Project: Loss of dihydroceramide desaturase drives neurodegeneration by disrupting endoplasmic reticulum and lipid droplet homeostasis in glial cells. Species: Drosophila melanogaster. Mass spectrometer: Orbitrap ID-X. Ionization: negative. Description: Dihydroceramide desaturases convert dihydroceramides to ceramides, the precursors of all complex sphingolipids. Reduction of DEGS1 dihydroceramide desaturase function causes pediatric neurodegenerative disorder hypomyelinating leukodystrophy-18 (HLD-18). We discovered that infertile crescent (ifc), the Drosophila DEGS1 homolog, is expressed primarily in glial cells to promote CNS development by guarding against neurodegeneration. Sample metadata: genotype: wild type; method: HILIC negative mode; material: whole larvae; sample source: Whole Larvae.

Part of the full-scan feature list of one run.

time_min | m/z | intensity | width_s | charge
2.77 | 171.103 | 1.6e4 | 14 | -
2.78 | 178.051 | 1.7e5 | 24 | -
2.78 | 286.068 | 8.3e4 | 9 | -
2.78 | 112.986 | 4.7e4 | 15 | -
2.78 | 279.048 | 4.2e4 | 4 | -
2.78 | 96.978 | 3.4e4 | 14 | -
2.78 | 260.104 | 3.3e4 | 17 | -
2.78 | 201.071 | 2.5e4 | 8 | -
2.78 | 279.052 | 2.1e4 | 4 | -
2.78 | 153.031 | 1.9e4 | 15 | -
2.78 | 311.169 | 1.2e4 | 58 | -
2.78 | 200.057 | 1.0e5 | 10 | -
2.78 | 202.070 | 6.9e4 | 7 | -
2.78 | 303.083 | 6.5e4 | 9 | 1
2.78 | 115.076 | 6.0e4 | 68 | -
2.78 | 140.035 | 3.6e4 | 10 | -
2.78 | 82.030 | 3.2e4 | 14 | -
2.78 | 284.268 | 2.9e4 | 56 | -
2.78 | 122.025 | 2.8e4 | 11 | -
2.78 | 136.052 | 1.9e4 | 45 | -
2.78 | 161.045 | 1.4e4 | 7 | -
2.78 | 171.139 | 1.3e4 | 20 | -
2.79 | 110.025 | 1.5e5 | 7 | -
2.79 | 199.170 | 2.3e4 | 69 | -
2.79 | 124.040 | 2.0e4 | 13 | -
2.79 | 282.033 | 1.6e4 | 8 | -
2.79 | 94.013 | 1.4e4 | 86 | -
2.79 | 144.020 | 1.2e4 | 19 | -
2.80 | 143.108 | 9.4e4 | 19 | -
2.80 | 95.980 | 4.9e4 | 19 | -
2.80 | 118.051 | 2.5e4 | 69 | -
2.80 | 186.114 | 1.6e4 | 35 | -
2.80 | 179.054 | 1.6e4 | 15 | -
2.80 | 201.060 | 1.3e4 | 11 | -
2.80 | 142.041 | 1.2e4 | 8 | -
2.81 | 246.057 | 4.0e4 | 41 | -
2.81 | 103.040 | 3.4e4 | 42 | -
2.82 | 119.025 | 4.6e4 | 46 | -
2.82 | 281.249 | 3.2e4 | 66 | -
2.82 | 196.065 | 3.0e4 | 12 | -
2.82 | 107.025 | 2.5e4 | 82 | -
2.82 | 110.940 | 2.0e4 | 77 | -
2.82 | 132.020 | 2.0e4 | 29 | -
2.82 | 94.030 | 1.4e4 | 14 | -
2.82 | 333.093 | 1.3e4 | 2 | -
2.82 | 429.092 | 1.3e4 | 5 | -
2.82 | 118.041 | 1.2e4 | 57 | -
2.83 | 280.036 | 4.4e4 | 11 | -
2.83 | 141.021 | 4.0e4 | 23 | -
2.83 | 129.092 | 3.3e4 | 29 | 1
2.83 | 202.064 | 2.3e4 | 8 | -
2.83 | 202.099 | 1.6e4 | 8 | -
2.83 | 305.018 | 1.6e4 | 14 | -
2.83 | 154.026 | 1.5e4 | 10 | -
2.83 | 233.030 | 1.4e4 | 15 | -
2.83 | 181.052 | 1.2e4 | 8 | -
2.83 | 202.087 | 5.2e4 | 10 | -
2.83 | 173.488 | 4.1e4 | 7 | -
2.83 | 202.089 | 2.1e4 | 8 | -
2.83 | 85.030 | 1.7e4 | 63 | -
2.83 | 202.096 | 1.5e4 | 2 | -
2.83 | 96.960 | 1.4e4 | 67 | -
2.83 | 101.061 | 1.3e4 | 76 | -
2.83 | 96.985 | 1.3e4 | 5 | -
2.83 | 228.205 | 1.2e4 | 17 | -
2.84 | 202.071 | 1.2e5 | 7 | -
2.84 | 202.085 | 7.3e4 | 8 | -
2.84 | 306.058 | 2.4e4 | 13 | -
2.85 | 495.118 | 4.1e4 | 10 | -
2.85 | 283.040 | 2.3e4 | 12 | -
2.85 | 144.057 | 1.3e4 | 7 | -
2.86 | 133.041 | 1.6e4 | 61 | -
2.87 | 83.025 | 9.5e4 | 3 | -
2.87 | 96.009 | 1.4e4 | 109 | -
2.87 | 383.012 | 1.3e4 | 12 | -
2.88 | 171.008 | 1.3e5 | 4 | -
2.88 | 202.071 | 5.6e4 | 3 | -
2.88 | 136.035 | 4.9e4 | 4 | -
2.88 | 92.928 | 4.8e4 | 7 | -
2.88 | 106.041 | 1.7e4 | 122 | -
2.88 | 130.041 | 1.4e4 | 4 | -
2.89 | 91.030 | 3.8e4 | 33 | -
2.89 | 112.986 | 3.3e4 | 2 | -
2.90 | 92.025 | 1.3e5 | 9 | 1
2.91 | 135.945 | 1.4e5 | 2 | -
2.91 | 98.967 | 7.4e4 | 38 | -
2.91 | 121.041 | 2.3e4 | 21 | -
2.92 | 88.040 | 5.3e4 | 5 | -
2.93 | 157.052 | 2.9e4 | 10 | -
2.93 | 99.009 | 2.1e4 | 7 | -
2.93 | 130.041 | 1.4e4 | 5 | -
2.94 | 171.008 | 1.8e5 | 6 | 1
2.94 | 135.945 | 1.3e5 | 3 | -
2.94 | 136.035 | 6.8e4 | 6 | -
2.94 | 193.072 | 5.5e4 | 11 | -
2.94 | 92.928 | 5.4e4 | 3 | -
2.94 | 196.065 | 2.4e4 | 5 | 1
2.94 | 187.073 | 2.0e4 | 19 | -
2.95 | 76.970 | 6.7e4 | 3 | -
2.95 | 90.010 | 3.8e4 | 87 | -
2.95 | 229.049 | 3.0e4 | 10 | -
2.95 | 215.104 | 2.2e4 | 12 | -
2.95 | 341.064 | 1.3e4 | 10 | -
2.96 | 83.025 | 1.0e5 | 14 | -
2.96 | 96.977 | 2.0e4 | 4 | -
2.98 | 111.020 | 1.4e5 | 5 | -
2.98 | 143.108 | 6.5e4 | 5 | -
2.98 | 94.925 | 3.6e4 | 38 | -
2.99 | 171.008 | 1.2e5 | 4 | -
3.00 | 135.945 | 1.1e5 | 8 | -
3.00 | 76.970 | 4.7e4 | 6 | -
3.04 | 157.052 | 2.0e4 | 3 | -
3.06 | 236.079 | 5.1e4 | 13 | -
3.06 | 70.946 | 2.3e4 | 10 | -
3.07 | 134.895 | 1.3e5 | 4 | -
3.07 | 313.086 | 2.4e4 | 6 | 1
3.08 | 130.087 | 4.0e4 | 2 | -
3.11 | 178.051 | 1.3e5 | 2 | -
3.11 | 130.087 | 4.6e4 | 3 | -
3.11 | 70.946 | 2.8e4 | 8 | -
3.11 | 142.973 | 1.3e4 | 11 | -
3.11 | 140.976 | 1.2e4 | 15 | -
3.12 | 185.093 | 9.1e4 | 5 | 1
3.12 | 292.140 | 1.3e4 | 7 | -
3.13 | 178.051 | 1.4e5 | 3 | -
3.13 | 87.973 | 1.3e4 | 14 | -
3.14 | 72.943 | 2.0e4 | 16 | -
3.16 | 135.945 | 9.1e4 | 4 | -
3.16 | 91.022 | 4.3e4 | 2 | -
3.17 | 178.051 | 1.4e5 | 4 | -
3.17 | 143.108 | 6.0e4 | 13 | -
3.17 | 95.980 | 3.0e4 | 10 | -
3.17 | 330.918 | 1.5e4 | 15 | -
3.18 | 97.041 | 3.9e4 | 3 | 1
3.18 | 115.076 | 3.0e4 | 50 | -
3.18 | 108.020 | 2.3e4 | 3 | -
3.19 | 162.042 | 7.5e4 | 7 | 1
3.19 | 157.052 | 2.5e4 | 6 | -
3.20 | 178.051 | 1.4e5 | 5 | -
3.20 | 76.970 | 4.5e4 | 9 | -
3.20 | 88.040 | 4.5e4 | 9 | -
3.21 | 91.022 | 5.2e4 | 3 | -
3.21 | 92.928 | 4.8e4 | 6 | -
3.22 | 108.020 | 5.0e4 | 3 | -
3.22 | 157.052 | 2.7e4 | 2 | -
3.23 | 99.009 | 3.6e4 | 17 | 1
3.23 | 141.021 | 2.9e4 | 16 | -
3.23 | 315.108 | 2.6e4 | 12 | -
3.23 | 196.065 | 1.8e4 | 20 | -
3.23 | 351.085 | 1.7e4 | 9 | -
3.25 | 76.970 | 5.1e4 | 4 | -
3.26 | 92.928 | 4.4e4 | 3 | -
3.26 | 97.041 | 4.1e4 | 5 | -
3.26 | 113.036 | 3.3e4 | 35 | -
3.26 | 330.919 | 1.4e4 | 31 | -
3.27 | 111.020 | 4.7e4 | 11 | -
3.27 | 91.022 | 5.2e4 | 6 | -
3.28 | 185.022 | 6.6e4 | 21 | 1
3.28 | 129.019 | 6.4e4 | 40 | -
3.28 | 142.999 | 4.2e4 | 13 | -
3.28 | 157.025 | 2.3e4 | 27 | -
3.29 | 151.022 | 1.7e4 | 4 | -
3.31 | 152.029 | 1.3e5 | 4 | -
3.31 | 83.025 | 7.7e4 | 5 | -
3.32 | 157.052 | 2.7e4 | 8 | -
3.34 | 134.895 | 9.2e4 | 4 | -
3.34 | 99.020 | 3.4e4 | 2 | -
3.35 | 178.051 | 1.5e5 | 4 | -
3.35 | 187.003 | 4.4e4 | 18 | 1
3.35 | 87.009 | 2.8e4 | 6 | -
3.35 | 95.980 | 2.5e4 | 12 | -
3.35 | 141.031 | 1.6e4 | 26 | -
3.36 | 108.020 | 1.0e5 | 17 | 1
3.36 | 99.009 | 5.0e4 | 6 | -
3.36 | 138.031 | 3.4e4 | 38 | 1
3.36 | 152.023 | 3.4e4 | 17 | 1
3.36 | 155.002 | 3.0e4 | 15 | -
3.37 | 172.063 | 1.5e4 | 66 | -
3.37 | 130.041 | 1.2e4 | 4 | -
3.38 | 91.022 | 4.9e4 | 4 | -
3.38 | 76.970 | 4.5e4 | 7 | -
3.38 | 99.020 | 3.5e4 | 12 | -
3.40 | 83.025 | 6.5e4 | 3 | -
3.40 | 130.041 | 1.3e4 | 6 | -
3.42 | 147.045 | 1.4e5 | 9 | 1
3.42 | 135.945 | 7.0e4 | 25 | -
3.43 | 157.052 | 2.6e4 | 5 | -
3.43 | 95.980 | 2.3e4 | 7 | -
3.44 | 151.030 | 1.2e4 | 13 | -
3.45 | 134.895 | 9.2e4 | 16 | -
3.45 | 200.048 | 6.9e4 | 19 | -
3.45 | 143.108 | 5.2e4 | 27 | -
3.45 | 202.046 | 4.4e4 | 18 | 1
3.45 | 196.065 | 1.9e4 | 8 | -
3.45 | 164.068 | 1.5e4 | 7 | -
3.45 | 151.023 | 1.3e4 | 7 | -
3.46 | 99.009 | 5.1e4 | 7 | -
3.46 | 91.030 | 2.4e4 | 6 | -
3.46 | 121.051 | 1.8e4 | 12 | -
3.48 | 142.999 | 5.5e4 | 5 | -
